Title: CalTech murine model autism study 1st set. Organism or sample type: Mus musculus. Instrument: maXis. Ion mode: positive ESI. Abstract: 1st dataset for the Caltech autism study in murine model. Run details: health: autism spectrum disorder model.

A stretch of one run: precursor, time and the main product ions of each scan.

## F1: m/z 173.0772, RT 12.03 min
strong (>30%): 173.0757
medium (5-30%): 87.0419 95.0893 127.1470

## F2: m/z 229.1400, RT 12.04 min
strong (>30%): 229.1410
medium (5-30%): 90.9730 118.9489 119.9769 129.9701 145.9559 146.9520 163.9674 175.1463 211.1237
weak (<5%): 187.9782

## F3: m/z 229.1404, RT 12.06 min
strong (>30%): 211.1255 229.1407
medium (5-30%): 90.9760 95.0859 125.0689 145.9495 163.9675 168.1002 173.0814 181.9715 183.9707 186.9886 202.0556 227.1276

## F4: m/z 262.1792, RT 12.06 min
strong (>30%): 262.1820
medium (5-30%): 178.1555 220.1617 220.8707 244.1311

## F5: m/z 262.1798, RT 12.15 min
strong (>30%): 262.1813
medium (5-30%): 82.9429 128.0694 134.0575 161.0961 164.0459 165.0888 189.0791 194.0066 206.1159 207.1284 228.1451
weak (<5%): 124.0866 138.1221

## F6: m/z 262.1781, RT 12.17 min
strong (>30%): 262.1790
medium (5-30%): 136.0612 149.0600 164.1035 174.0323 205.1251 220.1298 237.9978 245.1535 246.0773
weak (<5%): 145.8777 184.8896 192.8712 235.9014

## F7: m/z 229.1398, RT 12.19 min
strong (>30%): 229.1376
medium (5-30%): 109.1024 118.9720 119.9759 142.9884 147.0984 149.0672 163.9674 181.9599 187.9832 188.0933 210.1781 212.1582 213.1307

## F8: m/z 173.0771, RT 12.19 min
strong (>30%): 173.0765
medium (5-30%): 133.9215 151.9434 169.9476

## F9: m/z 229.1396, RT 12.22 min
strong (>30%): 229.1397
medium (5-30%): 119.9770 141.9831 142.9823 147.9557 182.8949 182.9720 186.9802 188.9816 189.1147 202.0929 211.1275
weak (<5%): 181.9784 194.0145

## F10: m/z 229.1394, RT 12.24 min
strong (>30%): 229.1404
medium (5-30%): 118.9666 119.9736 129.9669 137.9854 143.9895 145.9568 148.0866 154.0522 163.9635 167.0673 172.0802 186.9804 211.1256

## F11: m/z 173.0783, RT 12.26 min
strong (>30%): 173.0787
medium (5-30%): 87.0433 88.0436 113.0982 119.0092 133.9291 156.1375
weak (<5%): 117.9759

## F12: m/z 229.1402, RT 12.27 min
strong (>30%): 229.1417
medium (5-30%): 142.9908 145.9542 163.9652 168.0764 169.9394 171.8077 181.9745 184.1589 185.9868 186.9805 193.0027 211.1326
weak (<5%): 130.0675

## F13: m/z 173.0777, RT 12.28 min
strong (>30%): 172.0929 173.0795
medium (5-30%): 172.1296 173.1060

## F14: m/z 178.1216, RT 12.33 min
strong (>30%): 178.1190
medium (5-30%): 119.0454 135.0895 135.9280 153.9396 162.1136
weak (<5%): 133.0750

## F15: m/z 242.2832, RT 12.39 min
strong (>30%): 242.2854
medium (5-30%): 83.0858 90.9766 116.9700 125.0935 143.9683 168.0638 188.0787 235.9599
weak (<5%): 199.2256

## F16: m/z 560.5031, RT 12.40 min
strong (>30%): 560.5035
weak (<5%): 303.0045 309.2264 333.1870 445.1955 463.8793 515.3198 524.3281 538.3314 557.2449 557.2958 557.4623 557.9992 558.4815

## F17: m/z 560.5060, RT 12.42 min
strong (>30%): 560.5067
weak (<5%): 171.0397 171.1007 211.2082 217.1207 303.3760 390.9738 410.7578 425.8249 453.8768 493.3640 524.1444 557.4951 558.2751

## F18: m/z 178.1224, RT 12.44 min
strong (>30%): 119.0481 178.1237
medium (5-30%): 94.8993 116.9728 135.9278 137.9205 153.9356 160.0663
weak (<5%): 137.1047 173.9408

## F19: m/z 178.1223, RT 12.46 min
strong (>30%): 178.1202
medium (5-30%): 119.0473 135.9217 155.9317 159.9674 171.9453

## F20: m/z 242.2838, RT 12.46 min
strong (>30%): 242.2812
medium (5-30%): 97.0647 115.9623 198.1930 201.0840 215.8908
weak (<5%): 80.9470 202.9868

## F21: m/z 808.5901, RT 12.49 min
strong (>30%): 184.0730 808.5870
medium (5-30%): 124.9997 185.0720 586.5115 754.5285 804.5542 805.5535
weak (<5%): 146.9812 571.4720 622.4955 695.4572 806.5252 806.5715

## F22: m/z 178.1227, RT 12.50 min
strong (>30%): 178.1254
medium (5-30%): 91.0495 96.8946 119.0475 135.9286 136.0531 137.9227 153.9345 155.9336

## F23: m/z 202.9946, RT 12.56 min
strong (>30%): 120.0568 179.9811 197.9883
medium (5-30%): 114.0898 119.9757 133.9703 144.0900 154.0003 156.9873 161.9685 180.9549 181.9719 185.1074 198.9875

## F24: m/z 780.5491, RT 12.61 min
strong (>30%): 184.0725 780.5544
medium (5-30%): 86.0983 124.9997 146.9842 185.0742 597.4869 598.4852 721.4783 723.4828 778.0851
weak (<5%): 121.0990 575.5021 762.4996

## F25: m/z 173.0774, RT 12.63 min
strong (>30%): 173.0757
medium (5-30%): 85.0771 96.9215 136.9665

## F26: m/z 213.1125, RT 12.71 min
strong (>30%): 130.0848 213.1107
medium (5-30%): 130.0570 131.0901 131.9259 133.1598 133.9683 137.1328 145.0423 170.1830

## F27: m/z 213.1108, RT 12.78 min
strong (>30%): 130.0871
medium (5-30%): 153.0708 153.1405 170.1955 171.1977 172.0709
weak (<5%): 131.0771 153.1622

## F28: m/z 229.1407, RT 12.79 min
strong (>30%): 229.1419
medium (5-30%): 109.1012 145.9550 163.9647 167.0632 181.9863 184.8596 187.9558 211.1224
weak (<5%): 120.9767 130.0681 141.9793 148.0856 186.9781

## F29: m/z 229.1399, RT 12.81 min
strong (>30%): 229.1388
medium (5-30%): 90.9795 119.9791 141.9838 142.9922 163.9628 167.0624 170.0590 181.9743 186.9816 187.1164 189.1143

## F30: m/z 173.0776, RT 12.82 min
strong (>30%): 173.0781
medium (5-30%): 113.0761 131.9303 148.9564 149.9403 151.9378

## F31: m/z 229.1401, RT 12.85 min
strong (>30%): 229.1390
medium (5-30%): 119.9735 145.9577 163.9652 172.0857 183.9744 204.9942
weak (<5%): 164.9568 165.9623 186.9807 187.9812 190.1120 211.0706 211.1247

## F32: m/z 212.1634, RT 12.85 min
strong (>30%): 130.0869 212.1655
medium (5-30%): 80.9504 117.0332 149.9387 152.1109 154.1555 170.1649 170.1920 171.9440

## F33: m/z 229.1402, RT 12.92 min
strong (>30%): 229.1403
medium (5-30%): 108.0750 118.9699 119.9733 129.9664 134.9598 142.9895 145.9562 149.0708 165.9636 186.9810 189.1116 211.0860 211.1270

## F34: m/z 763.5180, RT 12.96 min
strong (>30%): 101.0702
medium (5-30%): 184.0725 627.5345 763.5167
weak (<5%): 102.0748 102.1288 147.1141 185.0790 203.1805 341.3050 627.4604 628.5394 759.5920 760.5725

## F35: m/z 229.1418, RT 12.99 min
strong (>30%): 229.1405
medium (5-30%): 115.9641 119.9756 129.9703 142.9904 143.9915 145.9554 146.9484 147.9396 163.9664 185.1035 186.9794 189.1120 205.9913

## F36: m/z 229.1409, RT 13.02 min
strong (>30%): 229.1400
medium (5-30%): 80.9482 82.9432 119.9738 152.9601 163.9669 186.9533 186.9775 189.1160 204.9912 211.1118
weak (<5%): 130.0832 170.1178 181.9761

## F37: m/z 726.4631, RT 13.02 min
strong (>30%): 685.4390 686.4437
medium (5-30%): 184.0737 687.4430
weak (<5%): 124.9984 146.9821 383.1385 413.2067 439.2027 663.4626 664.4587 669.4359 703.4446

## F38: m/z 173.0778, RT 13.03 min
strong (>30%): 173.0767
medium (5-30%): 87.0417 154.9312 155.0440

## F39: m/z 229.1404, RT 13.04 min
strong (>30%): 229.1400
medium (5-30%): 110.0584 116.0504 119.9723 128.9667 143.9564 143.9934 145.9501 148.0867 158.9902 163.9665 167.0760 181.9824 204.9926

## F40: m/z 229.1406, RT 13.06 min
strong (>30%): 229.1420
medium (5-30%): 119.9744 163.9626 184.8923 186.9850 212.0769
weak (<5%): 90.9761 116.9514 118.9657 121.0723 145.9327 173.9609 188.9815 211.1319

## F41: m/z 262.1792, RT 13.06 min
strong (>30%): 262.1819
medium (5-30%): 119.0523 166.0934 189.0888 217.1598
weak (<5%): 135.0810 148.0874 161.0976 187.1513 205.0829 205.1247 232.8481 245.1559 246.8889

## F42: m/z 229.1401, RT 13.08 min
strong (>30%): 229.1408
medium (5-30%): 82.9490 116.9524 118.9654 137.9924 142.9930 145.9535 148.0868 151.1485 163.9602 169.9832 186.9827 187.9621 211.1227

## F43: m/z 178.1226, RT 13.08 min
strong (>30%): 178.1196
medium (5-30%): 119.0449 120.0518 123.0553 135.9297 137.9224 171.9442

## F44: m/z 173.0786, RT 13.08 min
strong (>30%): 173.0772
medium (5-30%): 87.0418 120.9119 130.0628 150.9384 151.9081 152.9502

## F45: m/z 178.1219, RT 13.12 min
strong (>30%): 178.1243
medium (5-30%): 80.9515 119.0516 122.0842 123.0538 136.9341 137.9186
weak (<5%): 91.0522 135.9237

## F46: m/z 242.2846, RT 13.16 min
strong (>30%): 242.2816
medium (5-30%): 81.0712 85.1018 98.1029 125.0278 128.0998 131.1634 135.9892 186.1147 199.1029 201.0717 202.0985
weak (<5%): 161.9694 203.0015

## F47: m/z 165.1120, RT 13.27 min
strong (>30%): 165.1132
medium (5-30%): 96.9148 123.0664 124.0887 125.0672 135.1050 145.9490 148.0864
weak (<5%): 119.9730 141.9930

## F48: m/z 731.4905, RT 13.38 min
strong (>30%): 184.0728 687.4423
medium (5-30%): 686.4379 688.4536 728.5201 731.4922
weak (<5%): 146.9798 185.0764 439.2004 495.2544 607.3891 663.4518 664.4630 729.5183

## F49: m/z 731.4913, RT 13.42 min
strong (>30%): 184.0723 687.4421
medium (5-30%): 185.0744 686.4350 728.5205 731.4910
weak (<5%): 86.0951 124.9999 146.9805 186.0780 663.4457 688.4482 727.9725 729.5349

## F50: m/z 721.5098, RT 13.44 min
strong (>30%): 685.4380
medium (5-30%): 577.5202 578.5270 588.5295 663.4529 686.4407 718.5381 721.5141
weak (<5%): 87.0420 343.7286 439.1989 495.2647 552.3334 719.5618

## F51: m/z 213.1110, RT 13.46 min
strong (>30%): 130.0853 213.1121
medium (5-30%): 82.9439 83.0840 111.1123 115.0105 131.0877 141.0818 152.1042 153.1037 170.1894 171.1949 196.1271
weak (<5%): 145.0293

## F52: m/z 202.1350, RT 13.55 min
strong (>30%): 120.0577 202.1339
medium (5-30%): 80.9475 82.9408 133.9748 142.8988 157.0719 159.9686 160.0856 177.9749 179.9818

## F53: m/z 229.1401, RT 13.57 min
strong (>30%): 229.1410
medium (5-30%): 80.9494 82.9450 119.9737 129.9721 142.9891 145.9458 163.0007 163.9669 187.1251 189.1087 204.9894 212.1312 213.1159

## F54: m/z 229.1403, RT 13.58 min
strong (>30%): 229.1387
medium (5-30%): 82.9463 108.0411 119.9734 122.1100 130.0853 145.9516 148.0864 163.9658 169.9901 181.9775 204.9841 210.1620 212.1364

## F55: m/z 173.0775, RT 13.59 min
strong (>30%): 173.0787
medium (5-30%): 113.0913 131.0804 149.9436 154.1185

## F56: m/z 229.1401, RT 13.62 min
strong (>30%): 145.9550 229.1399
medium (5-30%): 96.9859 129.9676 133.9750 147.9457 148.0823 163.9619 169.1581 169.9861 184.8864 186.9603 195.1423 211.1271

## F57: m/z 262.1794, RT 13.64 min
strong (>30%): 262.1818
medium (5-30%): 145.0636
weak (<5%): 125.0315 131.0878 149.0594 164.1021 171.1198 204.0765 215.1358 219.1228 221.0332 244.8929 258.8841 259.9782

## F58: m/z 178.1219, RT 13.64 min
strong (>30%): 119.0496 178.1245
medium (5-30%): 91.0516 94.8986 122.0727 131.9720 134.9794 154.9374 161.1003

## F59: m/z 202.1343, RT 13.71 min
strong (>30%): 120.0569 202.1336
medium (5-30%): 122.0551 135.0025 136.9904 142.0834 153.9381 159.9676 160.9492 161.9654 177.9722 180.9889 197.9890

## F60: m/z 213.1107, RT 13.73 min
strong (>30%): 130.0851 213.1112
medium (5-30%): 84.0843 111.1180 129.0493 153.1265 153.1659 158.9987 170.1866 194.0998 195.1277 199.1087
weak (<5%): 143.0637 195.9528

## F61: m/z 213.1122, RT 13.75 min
strong (>30%): 130.0861 213.1116
medium (5-30%): 129.9225 131.0801 136.1189 145.0420 164.9907 168.0690
weak (<5%): 111.0784 130.1603

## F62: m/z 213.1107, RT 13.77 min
strong (>30%): 130.0858 213.1119
medium (5-30%): 96.9191 115.9656 133.9292 153.1326 170.1877 198.1295
weak (<5%): 80.9472 84.0887 131.0866 154.8798

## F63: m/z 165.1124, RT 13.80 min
strong (>30%): 165.1146
medium (5-30%): 80.9436 118.9662 119.9748 124.0898 125.0858 136.0692 148.0857
weak (<5%): 81.0403 82.9426

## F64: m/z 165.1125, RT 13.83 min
strong (>30%): 124.0869 148.0853 165.1101
medium (5-30%): 83.0504 84.0637 107.0571 118.9710 126.0796 129.9701 132.0793 137.0673 137.0891 138.9836

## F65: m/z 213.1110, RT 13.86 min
strong (>30%): 130.0884 213.1117
medium (5-30%): 97.0701 114.1204 131.0320 143.0723 170.1886
weak (<5%): 131.0840

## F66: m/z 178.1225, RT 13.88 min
strong (>30%): 178.1199
medium (5-30%): 91.0543 115.9771 119.0601 136.0885 137.0706 138.0962 157.0896 160.1150
weak (<5%): 139.0819

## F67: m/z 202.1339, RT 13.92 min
strong (>30%): 120.0568 202.1347
medium (5-30%): 80.9485 82.9432 102.0878 120.0817 129.9731 132.9871 133.9722 134.9937 159.1116 177.9851 189.0984 197.9921

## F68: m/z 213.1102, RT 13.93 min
strong (>30%): 130.0854 213.1137
medium (5-30%): 84.0853 97.1030 131.0924 145.0359 153.0725 170.1886 171.0737

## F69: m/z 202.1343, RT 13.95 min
strong (>30%): 120.0575 202.1325
medium (5-30%): 82.9428 114.0927 146.0725 177.9902 179.9758 197.9876

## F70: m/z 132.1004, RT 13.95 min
strong (>30%): 79.0001 88.0026 98.0059 100.0139 106.0122 111.0198 112.0177 119.0135 120.0237 121.9659 132.1007
medium (5-30%): 83.9939 97.0088 116.9706

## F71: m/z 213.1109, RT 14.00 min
strong (>30%): 130.0852 170.1922 213.1102
medium (5-30%): 84.0787 97.1000 113.0201 131.0900 154.0512 159.0945 164.9638 168.0757 195.1305

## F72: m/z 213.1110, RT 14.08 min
strong (>30%): 130.0851 213.1121
medium (5-30%): 96.9293 130.0584 140.1112 153.1747 154.0583 170.1916

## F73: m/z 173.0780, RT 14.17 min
strong (>30%): 173.0755
medium (5-30%): 87.0446 116.0798 116.0949 131.9305 132.9324 151.9388

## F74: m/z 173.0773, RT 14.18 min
strong (>30%): 173.0777
medium (5-30%): 116.9674 117.0560 128.1084 167.9531 169.9552
weak (<5%): 90.9698

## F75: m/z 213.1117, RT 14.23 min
strong (>30%): 130.0874 213.1111
medium (5-30%): 83.0854 84.0814 97.0930 131.0927 154.0582 170.1887 195.1295
weak (<5%): 111.0312

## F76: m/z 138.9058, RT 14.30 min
strong (>30%): 80.9465
medium (5-30%): 82.9995
weak (<5%): 116.9695

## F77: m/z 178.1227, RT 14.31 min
strong (>30%): 178.1255
medium (5-30%): 90.9790 119.0506 134.0932 153.9356

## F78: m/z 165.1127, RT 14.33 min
strong (>30%): 165.1115
medium (5-30%): 123.0946 124.0862 126.9587
weak (<5%): 118.9664 148.0838

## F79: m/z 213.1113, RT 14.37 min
strong (>30%): 130.0845 213.1117
medium (5-30%): 131.0962 131.9250 153.0880 153.1610 154.1646 170.1904 171.1881 172.0827 197.1080
weak (<5%): 125.0499 156.1154

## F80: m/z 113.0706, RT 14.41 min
strong (>30%): 98.0066 113.0700
medium (5-30%): 89.0034 109.1017

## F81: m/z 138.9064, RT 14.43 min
strong (>30%): 80.9480
medium (5-30%): 116.9698 135.9657

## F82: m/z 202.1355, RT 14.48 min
strong (>30%): 120.0567 202.1395
medium (5-30%): 80.9469 82.9476 87.0460 97.0884 115.9779 161.1039 164.9173 174.1072 177.9921
weak (<5%): 161.9647 179.9830 184.2035

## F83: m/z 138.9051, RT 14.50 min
strong (>30%): 80.9486
medium (5-30%): 98.0721 99.0793

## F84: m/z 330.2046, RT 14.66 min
strong (>30%): 124.0860 165.1094 207.1248
medium (5-30%): 91.0347 107.0663 149.0950 150.0662 166.0953 190.0988 230.1402 231.1317 249.1333 308.8905 323.7026

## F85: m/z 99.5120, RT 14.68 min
strong (>30%): 87.0038 88.0046 96.0091 97.0085
medium (5-30%): 74.9370 78.9968 82.9965 85.9377

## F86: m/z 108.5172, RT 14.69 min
strong (>30%): 88.0021 97.0081 98.0134
medium (5-30%): 77.9978 78.9993 86.0058 87.0042 94.0133 94.9779 95.0111 96.0062 97.9496 98.9099 105.0116

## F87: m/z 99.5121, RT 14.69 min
strong (>30%): 87.0035 88.0039 96.0090 97.0097
medium (5-30%): 77.9987 78.9990 94.9430 98.0100
weak (<5%): 88.9887 90.9472

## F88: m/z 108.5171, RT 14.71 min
strong (>30%): 86.0073 87.0036 95.0105 96.0100 98.0128
medium (5-30%): 77.0034 77.9988 85.0023 89.9505 94.0057 97.0078 100.0139 105.0141 106.0123

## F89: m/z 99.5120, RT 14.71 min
strong (>30%): 87.0040 88.0051 96.0084 97.0097
medium (5-30%): 77.9977 78.9990 98.0062
weak (<5%): 74.9362 83.9928 87.0635 87.1023 90.9476 93.0027

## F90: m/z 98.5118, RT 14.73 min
strong (>30%): 87.0043 88.0042 96.0090 97.0080
medium (5-30%): 76.9981 78.0015 78.9806 86.0041
weak (<5%): 84.0014 90.9436 92.9476 92.9992

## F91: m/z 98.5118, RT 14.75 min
strong (>30%): 87.0036 96.0088
medium (5-30%): 77.9967 86.0069 88.0044 90.1114 97.0091
weak (<5%): 77.9220 78.9973 82.9952 86.0245 90.9212 91.1022 95.8695
